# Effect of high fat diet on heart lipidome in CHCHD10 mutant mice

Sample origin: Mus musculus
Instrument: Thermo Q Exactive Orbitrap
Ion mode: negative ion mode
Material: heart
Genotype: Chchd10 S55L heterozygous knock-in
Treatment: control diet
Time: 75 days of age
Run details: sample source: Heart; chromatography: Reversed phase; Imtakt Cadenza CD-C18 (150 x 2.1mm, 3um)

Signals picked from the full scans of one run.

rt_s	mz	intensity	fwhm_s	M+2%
1138	767.098	7.1e5	7	-
1139	792.554	2.4e7	11	12
1140	1578.147	4.8e6	8	55
1140	915.597	1.6e6	10	16
1141	856.608	9.2e7	10	16
1141	762.569	1.7e6	10	16
1141	846.578	1.0e6	9	-
1141	796.586	6.5e5	9	14
1144	924.596	2.1e6	11	21
1144	873.599	9.8e5	10	13
1145	818.593	7.3e6	9	13
1145	788.581	5.3e6	9	-
1145	838.597	1.3e6	10	-
1146	868.607	4.0e6	9	15
1146	789.614	2.7e6	9	18
1146	1233.734	1.7e6	21	34
1148	1510.084	2.2e6	8	54
1148	1555.151	1.7e6	7	24
1148	770.561	8.3e5	7	-
1149	810.527	4.4e6	14	14
1149	1528.126	6.9e5	15	59
1150	742.540	2.8e8	9	12
1150	1486.086	9.8e6	8	42
1150	1280.051	1.1e6	8	41
1153	582.510	2.4e7	9	8
1153	1518.090	7.3e6	8	50
1153	764.582	4.0e6	10	8
1153	800.560	2.5e6	10	20
1153	1494.090	1.5e6	8	43
1153	742.485	1.5e6	9	-
1153	650.499	8.5e5	10	-
1153	536.503	7.5e5	9	-
1153	1542.082	6.6e5	11	-
1154	774.544	1.5e8	10	14
1154	750.544	3.0e7	10	-
1154	599.501	6.6e6	10	7
1154	790.597	6.2e6	13	11
1154	804.552	6.0e6	9	15
1154	1550.096	2.3e6	8	46
1154	815.629	2.1e6	10	13
1154	572.482	1.5e6	11	35
1154	843.536	1.2e6	13	-
1154	1526.096	9.7e5	8	-
1157	842.532	2.4e6	11	-
1158	724.529	7.0e5	9	27
1160	780.554	1.7e6	15	16
1160	840.613	1.3e6	10	13
1161	844.608	8.7e6	9	16
1161	598.498	8.8e5	9	-
1162	882.623	2.1e7	10	16
1162	625.516	3.1e6	10	9
1162	950.610	6.5e5	8	21
1163	608.526	6.9e6	10	10
1163	818.570	2.5e6	10	17
1163	906.624	2.1e6	10	-
1163	1159.720	1.4e6	12	25
1163	1209.735	8.3e5	23	-
1164	856.607	1.6e7	12	-
1165	860.543	3.6e6	12	18
1167	792.555	1.6e8	10	14
1167	1586.115	2.7e6	9	51
1167	1570.116	6.7e5	12	56
1168	777.564	7.3e6	21	17
1169	753.563	3.4e6	13	5
1169	1562.115	1.7e6	8	45
1169	855.551	6.5e5	10	-
1170	768.555	4.2e7	10	13
1170	1249.815	2.4e6	9	29
1170	836.543	1.4e6	9	19
1170	804.580	6.6e5	21	-
1171	891.598	7.1e5	10	23
1171	872.600	6.8e5	9	-
1173	730.540	2.0e6	9	10
1173	756.555	1.0e6	10	-
1175	1185.735	2.8e7	20	28
1175	780.555	5.1e6	8	15
1175	674.513	1.8e6	9	14
1175	1207.716	7.7e5	9	-
1176	818.532	1.5e6	7	15
1177	750.545	6.0e7	9	13
1177	806.593	2.4e7	10	13
1177	700.529	1.5e7	9	-
1177	962.679	9.4e5	9	19
1178	1211.751	3.8e6	10	-
1178	870.622	9.2e5	10	-
1179	1538.152	2.0e6	8	50
1180	1594.197	7.4e5	8	57
1180	1564.167	6.4e5	8	35
1182	832.608	2.8e8	11	14
1182	208.154	7.2e5	11	-
1183	900.595	4.9e6	14	16
1183	822.580	2.9e6	13	47
1183	849.597	2.7e6	15	17
1183	772.585	2.5e6	9	11
1185	803.629	3.2e7	12	14
1185	1591.238	1.3e6	9	56
1185	584.526	8.9e5	10	-
1185	743.603	7.9e5	10	-
1186	702.544	2.4e6	13	10
1186	871.618	8.7e5	16	-
1187	855.660	9.3e6	12	16
1188	1582.178	1.0e6	8	51
1188	842.590	8.2e5	16	-
1190	794.571	4.1e7	9	14
1190	858.623	2.0e7	15	16
1190	818.571	6.7e6	9	17
1190	756.555	3.8e6	9	12
1190	1212.755	2.8e6	12	-
1190	753.564	1.8e6	10	6
1190	1235.750	9.3e5	22	-
1190	816.577	7.7e5	13	-
1191	778.576	4.0e6	10	13
1191	862.558	1.1e6	12	18
1191	788.562	9.1e5	8	-
1192	726.545	1.5e7	10	12
1192	829.645	1.4e7	12	14
1193	768.555	1.2e7	10	-
1194	596.526	1.2e6	10	-
1195	581.527	4.6e7	10	8
1195	649.514	2.2e6	10	9
1197	598.517	1.7e7	10	8
1197	571.498	4.5e6	9	28
1197	926.611	1.1e6	14	17
1197	875.614	7.0e5	13	18
1198	1263.832	1.8e6	9	37
1199	802.577	1.3e6	9	-
1201	806.568	1.5e6	8	16
1201	844.548	1.0e6	8	-
1203	776.560	1.8e7	9	-
1203	729.564	6.6e5	9	-
1205	718.540	5.1e6	9	11
1208	744.556	1.0e8	10	12
1208	1187.751	1.8e7	20	28
1208	812.543	4.3e6	12	15
1208	1490.117	2.2e6	8	44
1208	1161.736	1.2e6	23	29
1208	820.585	8.6e5	12	-
1209	752.560	3.7e6	12	-
1209	807.550	8.3e5	10	14
1209	829.534	7.5e5	14	13
1210	875.686	6.7e5	10	22
1214	805.644	7.8e5	10	13
1215	884.640	2.4e6	11	25
1216	846.624	4.5e6	9	16
1217	800.627	1.3e6	9	12
1217	790.599	6.9e5	11	23
1219	817.646	1.2e7	11	14
1219	828.593	1.7e6	9	-
1219	1209.734	1.3e6	20	-
1221	770.571	6.6e6	15	14
1221	754.576	8.5e5	11	11
1223	1213.767	2.8e6	18	27
1224	802.577	1.8e7	9	-
1224	778.577	1.8e7	9	-
1224	870.564	1.1e6	9	-
1226	843.661	7.5e6	12	15
1226	792.614	1.7e6	11	12
1226	846.564	1.2e6	11	-
1227	911.650	7.1e5	14	15
1231	610.542	2.6e7	9	9
1231	627.532	1.6e7	11	10
1231	600.514	6.3e6	9	31
1231	678.530	9.1e5	11	12
1231	564.535	6.8e5	9	10
1234	820.587	1.6e6	9	-
1235	1016.727	7.1e5	9	23
1236	780.591	4.5e6	11	13
1236	804.592	3.6e6	14	-
1237	653.548	1.1e7	11	10
1237	626.529	3.8e6	9	-
1239	636.558	1.6e7	11	10
1239	796.587	1.8e6	9	15
1240	758.571	1.3e6	11	14
1241	990.711	1.2e6	9	20
1243	857.676	4.9e7	9	16
1243	778.576	1.1e7	10	-
1243	728.561	7.4e6	10	-
1243	925.664	3.3e6	10	17
1243	702.545	2.6e6	9	40
1243	847.647	1.2e6	9	-
1243	797.649	9.6e5	10	13
1243	688.589	6.4e5	10	13
1244	860.639	6.7e6	13	16
1244	834.624	5.4e6	10	14
1244	874.666	2.4e6	12	18
1247	1189.767	5.9e6	20	27
1247	1163.752	8.5e5	19	33
1250	831.661	5.0e7	10	15
1250	771.633	1.1e6	10	13
1250	844.608	7.6e5	13	37
1251	899.648	3.6e6	12	16
1251	848.650	3.0e6	13	16
1251	821.633	1.3e6	11	39
1252	730.573	1.2e6	19	12
1256	754.577	2.3e6	11	-
1257	1215.783	7.3e5	25	29
1257	612.558	6.6e5	8	11
1257	886.655	6.4e5	13	19
1264	624.558	3.1e6	9	-
1264	641.548	2.3e6	9	9
1264	804.593	1.4e6	9	-
1264	614.529	7.7e5	8	33
1265	772.587	4.1e6	11	14
1265	746.572	3.3e6	9	12
1269	609.558	3.1e7	9	9
1269	626.548	2.0e7	9	9
1269	599.530	5.2e6	9	31
1269	677.546	1.7e6	11	10
1269	860.694	8.2e5	11	5
1270	650.574	4.0e6	9	10
1270	667.564	2.2e6	11	10
1270	854.674	1.4e6	9	17
1270	640.545	8.6e5	9	-
1274	833.676	1.1e6	11	11
1277	828.659	2.6e6	9	16
1278	913.665	2.3e6	11	15
1280	845.677	1.9e7	11	16
1280	862.667	2.1e6	12	15
1280	835.649	9.6e5	11	42
1281	1165.768	7.1e5	13	26
1282	806.609	1.5e6	10	-
1293	655.564	1.7e7	9	10
1293	628.545	7.4e6	8	34
1293	1191.783	1.4e6	19	30
1293	1018.742	7.4e5	8	24
1294	638.574	3.8e7	8	10
1294	690.605	1.9e7	8	12
1294	707.595	9.1e6	9	11
1294	680.576	3.8e6	9	-
1294	592.566	8.2e5	9	9
1294	706.561	8.1e5	9	14
1295	756.592	1.2e6	10	42
1297	730.576	9.0e5	9	93
1298	664.589	2.1e7	9	11
1298	681.579	1.1e7	11	11
1298	654.561	4.2e6	11	-
1301	842.674	1.2e6	9	15
1301	944.669	7.0e5	12	-
1302	859.692	2.3e7	9	16
1302	849.664	1.1e6	11	43
1303	876.682	2.7e6	11	17
1303	927.680	2.6e6	11	18
1316	652.590	8.7e6	8	10
1316	669.580	5.9e6	9	11
1316	642.561	2.0e6	8	33
1320	678.605	1.3e7	9	11
1320	695.595	7.4e6	9	12
1320	668.577	2.7e6	11	-
1321	856.690	2.2e6	8	17
1321	873.679	7.0e5	7	22
1322	637.590	6.8e6	7	8
1323	654.580	4.6e6	9	9
1323	627.561	1.2e6	9	31
1323	873.709	9.1e5	11	11
1327	1009.750	9.9e5	11	23
1332	692.620	3.5e7	12	12
1332	709.610	2.3e7	8	12
1332	682.592	9.3e6	8	-
1332	646.612	6.8e5	12	8
1335	666.605	3.9e7	9	11
1335	683.595	1.8e7	11	11
1335	656.576	6.5e6	9	33
1336	620.597	8.1e5	9	13
1336	734.593	6.5e5	9	14
1337	1543.965	8.6e5	11	-
1346	1445.950	5.4e6	12	-
1348	1517.946	1.4e6	8	76
1348	706.636	8.9e5	12	12
1349	1495.965	1.7e7	9	48
1349	325.185	8.3e5	366	-
1350	311.169	7.8e5	383	-
1350	1151.811	6.6e5	7	31
1352	680.620	2.3e7	8	12
1352	697.610	5.6e6	7	12
1352	1521.979	2.7e6	8	48
1352	670.592	1.8e6	6	33
1353	1471.963	7.6e6	9	-
1353	1395.933	1.7e6	9	42
1354	1421.950	1.1e7	8	41
1357	1447.964	1.3e8	10	-
1357	1469.946	1.9e6	13	-
1359	723.479	1.2e6	8	-
1363	1473.978	2.6e7	10	-
1363	1498.981	7.2e6	10	58
1363	1435.966	6.4e5	10	-
1364	1524.998	1.2e6	9	-
1366	694.635	1.7e7	8	12
1366	711.626	2.3e6	7	14
1366	684.607	6.6e5	7	32
1368	1397.949	1.5e6	11	-
1370	1423.966	7.2e6	13	-
1371	1449.980	9.0e7	12	-
1371	724.486	6.9e5	8	-
1374	1475.993	1.8e7	12	-
1376	1502.005	2.6e6	16	-
1376	708.651	8.1e5	9	13
1382	1399.965	1.3e6	13	-
1383	1451.994	4.5e7	12	39
1383	1425.981	6.6e6	12	-
1384	1478.004	8.4e6	21	42
1388	1504.019	9.3e5	24	-
1394	1427.997	6.8e6	12	39
1394	1401.981	2.1e6	12	-
1395	1455.013	8.9e6	14	-
1396	1481.028	2.3e6	13	-
1396	692.997	1.7e6	316	-
1396	692.001	8.1e5	334	-
1396	691.002	7.1e5	315	-
1403	1403.997	3.3e6	11	38
1404	1431.016	1.9e6	13	-
1406	1457.027	1.7e6	24	-
1646	588.899	1.2e6	7	4
1646	520.911	1.2e6	9	4
1646	452.924	9.1e5	9	3
1646	316.948	8.8e5	10	2
1646	656.887	7.7e5	7	5
1646	384.936	7.1e5	9	3
